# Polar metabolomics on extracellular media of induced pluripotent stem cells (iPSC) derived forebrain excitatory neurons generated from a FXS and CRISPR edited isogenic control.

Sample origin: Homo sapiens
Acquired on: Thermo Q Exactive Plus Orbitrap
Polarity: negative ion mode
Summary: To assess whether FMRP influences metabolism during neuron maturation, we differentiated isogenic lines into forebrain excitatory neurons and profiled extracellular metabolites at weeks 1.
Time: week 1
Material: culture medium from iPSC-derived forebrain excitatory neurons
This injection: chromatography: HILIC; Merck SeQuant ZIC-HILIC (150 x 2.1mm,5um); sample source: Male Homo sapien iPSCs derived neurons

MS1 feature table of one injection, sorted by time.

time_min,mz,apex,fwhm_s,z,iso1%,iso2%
1.39,93.027,7.7e4,13,-,-,-
1.39,120.032,7.3e4,15,-,-,-
1.39,72.992,6.4e4,35,-,-,-
1.39,206.068,6.1e4,15,-,-,-
1.39,192.088,5.9e4,12,-,-,-
1.39,168.077,5.8e4,28,-,-,-
1.39,178.081,5.4e4,7,-,-,-
1.39,107.031,5.0e4,29,-,-,-
1.39,148.014,4.4e4,19,-,-,-
1.39,182.056,4.4e4,7,-,-,-
1.39,162.041,4.3e4,7,-,-,-
1.39,108.027,4.1e4,10,-,-,-
1.39,147.019,4.0e4,6,-,-,-
1.39,166.025,3.0e4,13,-,-,-
1.42,168.041,6.6e4,15,-,-,-
1.47,71.012,3.5e4,9,-,-,-
1.49,215.105,6.1e4,22,-,-,-
1.49,136.998,6.1e4,74,-,-,-
1.52,106.036,1.1e5,7,-,-,-
1.52,194.056,5.7e4,47,-,-,-
1.52,175.025,5.3e4,26,-,-,-
1.52,112.003,5.0e4,36,-,-,-
1.52,211.081,4.8e4,38,-,-,-
1.52,182.056,3.8e4,7,-,-,-
1.52,143.070,3.8e4,9,-,-,-
1.52,85.003,3.7e4,6,-,-,-
1.52,185.154,3.3e4,7,-,-,-
1.54,117.020,2.0e5,10,-,-,-
1.54,127.014,6.3e4,26,-,-,-
1.54,92.013,6.2e4,22,-,-,-
1.54,192.088,5.9e4,13,-,-,-
1.54,176.065,5.7e4,32,-,-,-
1.54,93.027,5.5e4,9,-,-,-
1.54,160.087,4.6e4,23,-,-,-
1.54,134.059,4.3e4,7,-,-,-
1.54,219.052,3.7e4,6,-,-,-
1.54,161.054,3.5e4,6,-,-,-
1.54,181.072,3.3e4,7,-,-,-
1.56,204.052,5.0e4,20,-,-,-
1.56,129.045,4.6e4,6,-,-,-
1.56,163.050,4.5e4,7,-,-,-
1.56,93.019,4.1e4,16,-,-,-
1.56,188.065,4.0e4,19,-,-,-
1.56,221.068,3.4e4,28,-,-,-
1.59,106.036,7.2e4,13,-,-,-
1.59,122.966,5.4e4,74,-,-,-
1.59,95.979,5.3e4,41,-,-,-
1.59,188.939,4.2e4,22,-,-,-
1.64,117.927,6.5e4,35,-,-,-
1.64,135.044,4.1e4,7,-,-,-
1.66,117.020,2.5e5,9,-,-,-
1.66,195.067,7.3e4,29,-,-,-
1.66,145.059,6.6e4,22,-,-,-
1.66,188.046,6.2e4,22,-,-,-
1.66,163.070,6.1e4,20,-,-,-
1.66,175.098,6.1e4,36,-,-,-
1.66,141.020,5.8e4,29,-,-,-
1.66,215.105,5.1e4,13,-,-,-
1.66,174.049,5.0e4,6,-,-,-
1.66,144.044,4.9e4,9,-,-,-
1.66,186.066,4.9e4,13,-,-,-
1.66,171.030,4.8e4,32,-,-,-
1.66,130.929,4.5e4,25,-,-,-
1.66,214.092,4.3e4,7,-,-,-
1.66,162.041,4.3e4,10,-,-,-
1.66,103.998,4.0e4,12,-,-,-
1.66,198.041,3.9e4,19,-,-,-
1.66,240.108,3.9e4,4,-,-,-
1.66,185.070,3.8e4,7,-,-,-
1.66,228.100,3.6e4,4,-,-,-
1.66,287.126,3.1e4,4,-,-,-
1.66,219.052,3.0e4,6,-,-,-
1.69,112.984,4.4e4,9,-,-,-
1.76,71.012,4.6e4,9,-,-,-
1.76,99.925,3.3e4,6,-,-,-
1.78,137.939,5.8e4,63,-,-,-
1.78,153.066,5.4e4,17,-,-,-
1.78,201.041,5.0e4,39,-,-,-
1.78,129.045,4.9e4,7,-,-,-
1.78,143.070,4.3e4,9,-,-,-
1.78,173.065,4.1e4,12,-,-,-
1.78,205.109,4.0e4,6,-,-,-
1.78,151.014,3.9e4,10,-,-,-
1.81,117.020,2.3e5,7,-,-,-
1.81,107.037,2.1e5,6,-,-,-
1.81,124.014,8.6e4,23,-,-,-
1.81,76.987,6.6e4,12,-,-,-
1.81,216.052,6.3e4,41,-,-,-
1.81,120.032,6.2e4,33,-,-,-
1.81,92.013,6.0e4,7,-,-,-
1.81,85.003,5.4e4,6,-,-,-
1.81,192.088,5.2e4,17,-,-,-
1.81,126.055,5.2e4,7,-,-,-
1.81,163.025,4.3e4,15,-,-,-
1.81,125.054,3.8e4,12,-,-,-
1.81,136.039,3.7e4,9,-,-,-
1.81,290.029,3.1e4,10,-,-,-
1.83,101.023,8.1e4,57,-,-,-
1.83,109.051,4.7e4,7,-,-,-
1.83,220.101,4.2e4,13,-,-,-
1.83,182.056,3.9e4,6,-,-,-
1.83,103.998,3.7e4,10,-,-,-
1.83,94.037,3.6e4,15,-,-,-
1.86,115.039,7.0e4,68,-,-,-
1.86,175.025,5.6e4,9,-,-,-
1.88,309.174,1.3e5,9,1,16,-
1.88,353.201,6.3e4,8,1,16,-
1.88,139.006,4.5e4,35,-,-,-
1.88,279.164,3.8e4,7,-,-,-
1.90,239.060,5.0e4,13,-,-,-
1.90,242.116,3.0e4,4,-,-,-
1.93,117.020,2.6e5,10,-,-,-
1.93,106.043,9.5e4,17,-,-,-
1.93,123.066,7.6e4,33,-,-,-
1.93,217.084,7.0e4,16,-,-,-
1.93,214.109,6.8e4,33,-,-,-
1.93,192.077,6.1e4,9,-,-,-
1.93,171.030,6.0e4,6,-,-,-
1.93,226.092,5.8e4,4,-,-,-
1.93,144.044,5.7e4,6,-,-,-
1.93,208.062,5.6e4,10,-,-,-
1.93,215.105,5.5e4,6,-,-,-
1.93,163.069,5.4e4,7,-,-,-
1.93,107.031,5.2e4,31,-,-,-
1.93,93.027,5.2e4,16,-,-,-
1.93,186.041,4.5e4,7,-,-,-
1.93,103.029,4.5e4,20,-,-,-
1.93,192.041,4.3e4,10,-,-,-
1.93,251.069,3.2e4,4,-,-,-
1.93,258.111,3.0e4,7,-,-,-
1.93,293.116,2.9e4,4,-,-,-
1.95,251.202,1.0e5,10,-,-,-
1.95,279.233,7.2e4,10,-,-,-
1.95,178.073,5.5e4,7,-,-,-
1.95,85.998,3.8e4,6,-,-,-
1.95,178.081,3.7e4,7,-,-,-
1.98,249.186,1.7e5,7,-,-,-
1.98,106.043,9.0e4,9,-,-,-
1.98,297.244,6.9e4,12,1,18,-
1.98,249.078,5.5e4,7,-,-,-
1.98,127.014,5.0e4,22,-,-,-
1.98,497.167,4.7e4,7,1,27,-
1.98,163.025,4.7e4,6,-,-,-
1.98,186.067,4.4e4,9,-,-,-
1.98,175.025,4.3e4,6,-,-,-
1.98,157.086,3.7e4,6,-,-,-
1.98,494.145,3.6e4,7,-,-,-
1.98,437.241,5.5e4,4,-,-,-
1.98,447.135,4.6e4,9,1,22,-
2.00,253.217,1.8e5,10,-,-,-
2.00,241.217,1.1e5,10,-,-,-
2.00,213.186,8.8e4,6,-,-,-
2.00,295.228,7.1e4,7,-,-,-
2.00,119.048,5.1e4,7,-,-,-
2.00,143.070,3.8e4,6,-,-,-
2.01,269.131,1.1e5,10,1,29,-
2.01,269.212,1.0e5,10,-,-,-
2.01,225.186,9.4e4,6,-,-,-
2.02,134.894,1.4e5,17,-,-,-
2.02,353.049,6.3e4,7,-,-,-
2.02,247.073,5.0e4,3,-,-,-
2.03,311.223,3.1e4,7,-,-,-
2.05,569.056,1.2e5,6,-,-,-
2.05,241.574,1.2e5,2,-,-,-
2.05,249.083,4.5e4,6,-,-,-
2.05,241.072,2.1e5,10,-,-,-
2.05,468.213,1.3e5,4,-,-,-
2.07,269.140,2.2e5,9,-,-,-
2.07,185.154,1.5e5,7,-,-,-
2.07,271.228,8.4e4,8,-,-,-
2.08,367.065,1.9e5,7,-,-,-
2.10,234.063,2.4e5,4,-,-,-
2.10,158.071,2.3e5,4,-,-,-
2.10,211.133,1.5e5,13,-,-,-
2.10,263.033,1.2e5,10,-,-,-
2.10,482.109,2.5e5,4,-,-,-
2.10,380.076,1.1e5,5,-,-,-
2.12,121.028,2.5e5,56,-,-,-
2.12,104.141,2.2e5,10,-,-,-
2.12,484.124,1.9e5,8,-,-,-
2.12,117.284,1.8e5,10,-,-,-
2.12,253.145,1.8e5,7,-,-,-
2.12,679.218,1.5e5,14,-,-,-
2.14,78.956,2.5e5,11,-,-,-
2.15,490.111,1.7e5,15,-,-,-
2.17,163.112,7.9e4,24,-,-,-
2.17,228.089,2.2e5,8,-,-,-
2.17,264.101,1.1e5,3,-,-,-
2.17,257.116,1.1e5,4,-,-,-
2.17,253.084,9.0e4,6,-,-,-
2.17,232.084,7.6e4,5,-,-,-
2.19,165.040,2.2e5,16,-,-,-
2.19,127.050,1.5e5,127,-,-,-
2.19,88.047,1.0e5,19,-,-,-
2.19,155.107,9.4e4,7,-,-,-
2.19,195.067,8.6e4,17,-,-,-
2.19,454.115,1.7e5,9,-,-,-
2.21,569.057,1.2e5,15,-,-,-
2.21,406.174,6.4e4,6,-,-,-
2.24,265.148,7.9e4,9,-,-,-
2.24,130.929,5.6e4,13,-,-,-
2.24,129.045,5.5e4,11,-,-,-
2.24,113.060,4.8e4,7,-,-,-
2.26,205.092,2.3e5,60,-,-,-
2.26,125.071,7.9e4,9,-,-,-
2.26,190.081,6.4e4,6,-,-,-
2.26,329.234,4.2e4,9,-,-,-
2.26,277.018,3.3e4,7,-,-,-
2.28,117.020,2.7e5,10,-,-,-
2.28,115.050,1.6e5,88,-,-,-
2.28,100.998,1.2e5,16,-,-,-
2.28,141.091,7.1e4,19,-,-,-
2.28,93.019,4.9e4,6,-,-,-
2.28,211.062,3.6e4,6,-,-,-
2.29,241.217,4.6e4,71,-,-,-
2.31,120.995,2.2e5,20,-,-,-
2.31,251.105,1.3e5,45,-,-,-
2.31,223.073,1.3e5,6,-,-,-
2.31,197.057,9.5e4,22,-,-,-
2.31,253.120,9.1e4,3,-,-,-
2.31,170.071,8.5e4,29,-,-,-
2.31,456.131,8.2e4,11,-,-,-
2.31,214.109,7.7e4,14,-,-,-
2.31,131.060,7.6e4,10,-,-,-
2.31,149.071,7.0e4,6,-,-,-
2.31,246.100,6.9e4,5,-,-,-
2.31,231.100,6.7e4,5,-,-,-
2.31,238.084,6.4e4,6,-,-,-
2.31,186.041,6.2e4,34,-,-,-
2.31,270.111,6.0e4,3,-,-,-
2.31,281.116,5.9e4,4,-,-,-
2.31,145.059,5.8e4,11,-,-,-
2.31,268.095,5.6e4,5,-,-,-
2.31,263.105,5.5e4,6,-,-,-
2.31,83.032,5.3e4,7,-,-,-
2.31,245.115,5.2e4,3,-,-,-
2.31,153.066,5.1e4,11,-,-,-
2.31,343.132,5.1e4,9,-,-,-
2.31,137.939,4.9e4,11,-,-,-
2.31,94.037,4.6e4,7,-,-,-
2.31,256.095,4.6e4,4,-,-,-
2.31,280.131,4.2e4,6,-,-,-
2.31,252.089,3.9e4,3,-,-,-
2.31,273.111,3.8e4,3,-,-,-
2.31,232.120,3.8e4,6,-,-,-
2.31,351.033,5.8e4,9,-,-,-
2.31,556.182,3.2e4,9,-,-,-
2.33,440.098,1.8e5,9,-,-,-
2.33,122.054,8.9e4,162,-,-,-
2.33,152.001,7.8e4,19,-,-,-
2.33,211.097,4.6e4,16,-,-,-
2.33,179.093,4.4e4,14,-,-,-
2.33,255.088,3.7e4,16,-,-,-
2.34,242.176,1.3e5,7,-,-,-
2.34,530.102,3.6e4,6,-,-,-
2.36,151.050,1.6e5,181,-,-,-
2.36,220.084,9.8e4,30,-,-,-
2.36,96.044,6.8e4,42,-,-,-
2.36,151.039,6.6e4,9,-,-,-
2.36,113.023,5.9e4,10,-,-,-
2.36,120.032,5.7e4,9,-,-,-
2.36,124.059,5.6e4,14,-,-,-
2.36,103.039,5.5e4,6,-,-,-
2.36,143.070,4.8e4,9,-,-,-
2.36,107.031,4.5e4,10,-,-,-
2.36,229.108,3.2e4,11,-,-,-
2.36,391.286,3.1e4,9,-,-,-
2.36,225.007,3.4e4,9,-,-,-
2.36,441.100,3.2e4,7,-,-,-
2.38,191.057,1.8e5,86,-,-,-
2.38,84.019,9.1e4,124,-,-,-
2.38,163.050,5.9e4,6,-,-,-
2.38,208.062,5.9e4,11,-,-,-
2.38,188.046,4.5e4,11,-,-,-
2.38,201.041,4.2e4,6,-,-,-
2.38,240.143,3.3e4,6,-,-,-
2.38,241.108,3.0e4,12,-,-,-
2.38,424.104,3.0e4,6,-,-,-
2.38,227.057,2.9e4,6,-,-,-
2.38,221.104,5.3e4,10,-,-,-
2.40,182.963,7.6e4,202,-,-,-
2.40,176.065,6.2e4,10,-,-,-
2.40,217.084,5.9e4,9,-,-,-
2.40,301.121,5.8e4,9,1,17,-
2.40,224.057,5.1e4,4,-,-,-
2.40,107.049,4.6e4,12,-,-,-
2.40,175.098,4.2e4,12,-,-,-
2.40,245.079,4.0e4,7,-,-,-
2.40,397.832,3.8e4,6,2,81,-
2.40,269.249,3.4e4,11,-,-,-
2.40,415.140,3.4e4,6,-,-,-
2.40,270.100,3.3e4,7,-,-,-
2.40,163.025,3.2e4,6,-,-,-
2.40,186.086,3.0e4,6,-,-,-
2.41,482.070,8.3e4,9,-,-,-
2.41,248.973,3.1e4,9,-,-,-
2.43,152.046,2.4e5,124,-,-,-
2.43,117.020,2.3e5,12,-,-,-
2.43,207.012,1.8e5,9,-,-,-
2.43,104.024,1.4e5,45,-,-,-
2.43,350.028,1.1e5,7,-,-,-
2.43,97.003,9.8e4,20,-,-,-
2.43,100.003,8.6e4,159,-,-,-
2.43,174.041,8.5e4,14,-,-,-
2.43,109.003,8.1e4,29,-,-,-
2.43,79.956,7.2e4,17,-,-,-
2.43,134.054,6.6e4,24,-,-,-
2.43,137.054,6.4e4,13,-,-,-
2.43,165.018,5.9e4,12,-,-,-
2.43,198.042,4.8e4,10,-,-,-
2.43,99.055,4.7e4,10,-,-,-
2.43,175.025,4.4e4,10,-,-,-
2.43,225.077,3.7e4,10,-,-,-
2.43,326.188,3.3e4,17,-,-,-
2.43,269.103,3.2e4,10,-,-,-
2.43,221.068,3.1e4,4,-,-,-
2.43,498.013,2.5e5,7,1,25,-
2.43,438.080,2.9e4,10,-,-,-
2.45,264.147,6.3e4,8,-,-,-
2.45,72.992,5.8e4,7,-,-,-
2.45,127.075,5.6e4,9,-,-,-
2.45,466.114,4.0e4,6,-,-,-
2.45,263.140,3.0e4,6,-,-,-
2.46,273.125,2.3e5,5,1,20,-
2.46,684.221,5.3e4,6,-,-,-
2.48,458.145,8.9e4,9,1,25,-
2.48,154.086,8.5e4,22,-,-,-
2.48,113.023,5.4e4,6,-,-,-
2.48,235.134,3.1e4,6,-,-,-
2.50,242.566,2.2e5,6,2,19,-
2.50,218.082,1.2e5,6,-,-,-
2.50,171.102,8.5e4,20,-,-,-
2.50,85.065,8.0e4,9,-,-,-
2.50,157.086,5.9e4,29,-,-,-
2.50,93.027,4.9e4,13,-,-,-
2.50,229.155,4.1e4,6,-,-,-
2.50,261.134,3.1e4,4,-,-,-
2.52,143.070,4.8e4,6,-,-,-
2.53,460.062,7.2e4,65,1,19,-
2.53,281.108,6.2e4,7,-,-,-
2.55,159.030,2.7e5,89,-,-,-
2.55,142.040,1.8e5,127,-,-,-
2.55,255.100,1.6e5,10,-,-,-
2.55,172.070,1.5e5,123,-,-,-
2.55,170.046,1.5e5,125,-,-,-
2.55,226.073,1.3e5,24,1,5,-
2.55,227.104,1.2e5,10,-,-,-
2.55,187.073,1.2e5,124,-,-,-
2.55,147.055,1.2e5,112,-,-,-
2.55,232.084,1.1e5,22,-,-,-
2.55,149.054,1.0e5,65,-,-,-
2.55,240.089,1.0e5,9,-,-,-
2.55,181.051,9.6e4,24,-,-,-
2.55,278.116,8.4e4,3,-,-,-
2.55,249.089,8.4e4,21,-,-,-
2.55,141.029,8.0e4,19,-,-,-
2.55,129.045,7.8e4,12,-,-,-
2.55,215.105,7.3e4,7,-,-,-
2.55,215.057,7.0e4,92,-,-,-
2.55,254.105,6.9e4,20,-,-,-
2.55,168.077,6.8e4,9,-,-,-
2.55,296.127,6.7e4,9,-,-,-
2.55,186.067,6.6e4,24,-,-,-
2.55,199.098,6.6e4,32,-,-,-
2.55,234.099,6.5e4,10,-,-,-
2.55,244.120,5.7e4,6,-,-,-
2.55,124.039,5.7e4,29,-,-,-
2.55,250.085,5.4e4,27,-,-,-
2.55,221.068,5.4e4,6,-,-,-
2.55,214.092,5.4e4,17,-,-,-
2.55,280.096,5.3e4,11,-,-,-
2.55,130.929,4.9e4,7,-,-,-
2.55,242.068,4.8e4,43,-,-,-
2.55,285.111,4.7e4,4,-,-,-
2.55,216.052,4.7e4,32,-,-,-
2.55,276.100,4.2e4,56,-,-,-
2.55,250.109,4.1e4,9,-,-,-
2.55,214.967,4.1e4,7,-,-,-
2.55,256.095,3.9e4,17,-,-,-
2.55,251.069,3.7e4,4,-,-,-
2.55,292.132,3.5e4,4,-,-,-
2.55,262.085,3.4e4,4,-,-,-
2.55,291.111,3.4e4,4,-,-,-
2.57,222.897,2.7e5,10,-,-,-
2.57,156.056,2.6e5,128,-,-,-
2.57,158.071,2.3e5,114,-,-,-
2.57,188.057,2.1e5,181,-,-,-
2.57,211.073,2.1e5,62,-,-,-
2.57,147.030,2.1e5,171,-,-,-
2.57,203.093,2.1e5,89,-,-,-
2.57,199.073,1.6e5,86,-,-,-
2.57,205.073,1.6e5,40,-,-,-
2.57,148.062,1.5e5,124,-,-,-
2.57,176.046,1.5e5,183,-,-,-
2.57,182.046,1.4e5,163,-,-,-
2.57,218.068,1.3e5,13,-,-,-
2.57,185.046,1.3e5,190,-,-,-
2.57,115.029,1.3e5,9,-,-,-
2.57,158.054,1.2e5,97,-,-,-
2.57,166.887,1.2e5,10,-,-,-
